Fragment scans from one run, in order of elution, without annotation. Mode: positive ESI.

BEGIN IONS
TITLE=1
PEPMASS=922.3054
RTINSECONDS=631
88.114 1
578.510 1
601.503 1
615.885 1
616.910 2
649.548 1
904.812 1
922.303 100
END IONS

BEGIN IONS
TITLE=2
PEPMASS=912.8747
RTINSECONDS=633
264.266 16
565.516 9
591.532 43
599.501 10
612.608 4
613.522 10
614.620 19
615.531 13
625.522 7
627.534 4
630.618 15
632.628 64
639.540 5
830.736 8
894.862 100
895.773 16
905.759 6
END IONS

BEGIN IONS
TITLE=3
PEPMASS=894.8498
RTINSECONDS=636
59.063 1
88.113 12
264.269 1
551.509 3
552.506 4
573.498 1
577.509 4
578.517 7
599.507 1
612.596 1
614.618 4
623.506 1
632.630 1
829.668 1
834.766 1
859.695 1
877.720 1
894.839 100
END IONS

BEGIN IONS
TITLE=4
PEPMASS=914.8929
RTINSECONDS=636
589.519 13
591.533 29
599.505 13
601.518 55
603.537 28
613.520 7
615.536 100
617.552 84
619.569 6
627.533 37
629.550 10
632.632 19
634.648 28
641.558 16
652.668 9
879.782 8
896.879 68
897.785 55
END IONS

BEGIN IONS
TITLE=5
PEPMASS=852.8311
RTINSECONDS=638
550.491 4
551.504 22
552.508 44
553.512 50
577.520 25
578.524 88
579.527 100
END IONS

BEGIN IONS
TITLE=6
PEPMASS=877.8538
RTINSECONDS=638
265.253 7
266.256 4
575.504 25
576.507 36
577.517 79
578.521 100
579.534 33
580.535 33
603.533 65
604.538 88
606.548 8
860.780 23
875.007 8
END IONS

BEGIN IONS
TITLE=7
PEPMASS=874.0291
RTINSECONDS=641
369.352 8
573.485 15
574.492 27
575.503 69
576.507 100
577.513 23
578.522 22
591.533 14
599.500 29
600.508 73
601.518 17
602.498 4
602.529 9
603.545 7
758.563 6
786.586 9
838.744 7
856.745 43
END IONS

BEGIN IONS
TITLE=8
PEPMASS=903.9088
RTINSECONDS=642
576.507 6
577.519 7
578.523 11
601.519 49
602.522 78
603.535 68
604.537 100
605.551 43
606.553 70
629.550 8
630.555 17
868.782 5
886.796 30
900.933 6
END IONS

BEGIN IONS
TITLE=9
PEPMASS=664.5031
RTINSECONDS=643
369.352 100
440.175 6
496.284 15
608.390 9
646.554 6
END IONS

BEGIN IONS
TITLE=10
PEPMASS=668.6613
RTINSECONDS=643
369.351 47
370.355 100
371.359 75
END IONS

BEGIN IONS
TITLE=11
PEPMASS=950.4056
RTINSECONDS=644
613.888 14
614.900 3
644.954 2
645.947 34
646.949 4
907.776 2
907.796 2
933.775 2
950.406 100
END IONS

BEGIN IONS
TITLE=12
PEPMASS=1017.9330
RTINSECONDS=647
369.352 29
737.697 1
883.772 1
959.797 3
1017.938 100
END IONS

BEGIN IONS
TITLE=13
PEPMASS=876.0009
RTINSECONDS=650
575.505 42
576.508 87
577.523 48
578.524 82
601.520 46
602.523 100
603.534 8
604.534 5
840.766 7
858.774 18
END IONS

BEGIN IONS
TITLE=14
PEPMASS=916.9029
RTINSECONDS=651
264.268 9
575.504 22
577.514 5
603.535 41
605.549 5
614.620 13
615.535 7
617.551 65
619.565 24
634.649 10
643.564 20
645.580 6
898.897 100
899.811 4
END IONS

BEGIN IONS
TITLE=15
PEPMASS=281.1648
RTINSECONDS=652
121.029 5
149.023 56
150.026 82
151.028 100
206.090 7
207.092 14
281.166 25
END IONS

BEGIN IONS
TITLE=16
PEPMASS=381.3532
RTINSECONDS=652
102.128 100
103.131 41
381.351 41
END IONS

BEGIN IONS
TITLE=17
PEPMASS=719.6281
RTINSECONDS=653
161.134 2
175.149 2
369.352 44
370.354 11
719.633 100
END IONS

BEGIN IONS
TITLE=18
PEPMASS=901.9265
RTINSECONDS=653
577.516 5
578.524 6
578.549 4
599.508 8
600.509 17
601.519 50
602.521 100
602.625 9
603.535 25
604.536 61
627.534 7
628.546 6
884.781 34
884.899 11
898.878 5
901.924 12
END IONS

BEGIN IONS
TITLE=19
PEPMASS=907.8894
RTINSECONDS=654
59.063 25
577.517 42
578.521 67
603.537 8
604.538 36
605.545 82
606.547 93
607.559 90
608.568 100
609.573 22
610.575 18
633.580 32
634.584 63
890.835 5
904.951 8
END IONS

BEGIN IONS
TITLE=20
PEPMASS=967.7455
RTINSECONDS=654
118.089 25
119.028 30
579.535 100
599.490 13
600.490 19
646.565 19
669.558 32
670.598 73
866.784 45
866.817 46
866.848 50
907.760 20
909.779 12
909.810 47
950.814 28
950.847 12
964.793 33
967.733 55
END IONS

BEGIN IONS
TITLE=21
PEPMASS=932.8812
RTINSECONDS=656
575.501 7
601.511 5
602.521 20
603.533 89
604.537 8
605.544 11
606.552 5
607.554 5
630.556 9
631.561 39
632.571 26
633.577 100
634.582 21
635.590 52
658.580 4
659.594 11
661.608 4
915.832 16
END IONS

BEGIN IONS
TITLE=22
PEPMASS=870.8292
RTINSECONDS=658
184.069 7
549.486 7
573.490 27
575.492 14
575.517 8
579.525 5
580.543 26
581.537 82
582.543 100
583.546 70
597.484 15
599.501 12
783.563 5
812.646 4
835.701 5
853.726 13
853.765 4
END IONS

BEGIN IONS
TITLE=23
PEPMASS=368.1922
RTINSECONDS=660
88.113 100
89.116 49
90.121 6
END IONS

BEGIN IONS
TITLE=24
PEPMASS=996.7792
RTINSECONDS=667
597.472 5
599.499 6
673.624 5
675.630 7
697.606 13
699.631 21
701.642 6
723.611 5
911.758 4
911.805 25
914.808 5
938.827 100
978.942 4
979.824 8
979.869 19
979.927 6
END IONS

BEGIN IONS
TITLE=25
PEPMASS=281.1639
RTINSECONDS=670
122.032 4
149.023 55
150.026 79
151.028 100
206.089 7
207.092 19
281.164 24
END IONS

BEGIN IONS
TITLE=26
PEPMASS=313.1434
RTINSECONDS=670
91.054 84
105.029 6
149.022 100
205.088 28
239.074 6
281.257 11
313.141 43
END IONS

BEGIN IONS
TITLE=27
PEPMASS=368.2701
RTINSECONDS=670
88.112 100
89.115 48
90.122 7
368.269 63
END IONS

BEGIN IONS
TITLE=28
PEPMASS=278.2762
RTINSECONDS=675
98.974 17
149.022 100
158.011 38
205.086 19
END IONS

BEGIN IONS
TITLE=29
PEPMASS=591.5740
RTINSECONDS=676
57.038 1
59.064 1
71.088 1
85.100 1
88.109 1
133.083 1
448.272 1
574.404 6
591.569 100
END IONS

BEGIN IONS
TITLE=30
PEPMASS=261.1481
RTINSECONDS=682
88.116 14
98.974 100
99.977 37
156.984 28
159.030 19
159.998 19
160.036 47
200.921 42
201.072 21
226.182 11
242.982 92
243.094 23
244.126 35
END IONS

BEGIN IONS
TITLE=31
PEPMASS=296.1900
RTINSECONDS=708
149.023 100
205.085 18
279.159 20
END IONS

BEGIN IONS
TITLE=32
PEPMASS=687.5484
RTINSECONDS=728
149.023 8
150.025 2
167.033 2
205.085 2
279.158 7
280.163 4
391.283 14
392.288 20
605.469 1
687.551 100
END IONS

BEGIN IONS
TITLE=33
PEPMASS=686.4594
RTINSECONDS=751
149.022 28
167.034 8
205.085 8
279.159 34
391.285 100
END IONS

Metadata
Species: Homo sapiens
Sample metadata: method: positive mode QTOF; time: 1 month; material: serum; clinical group: fatty liver disease (NAFLD); treatment: subcutaneous leptin
Study: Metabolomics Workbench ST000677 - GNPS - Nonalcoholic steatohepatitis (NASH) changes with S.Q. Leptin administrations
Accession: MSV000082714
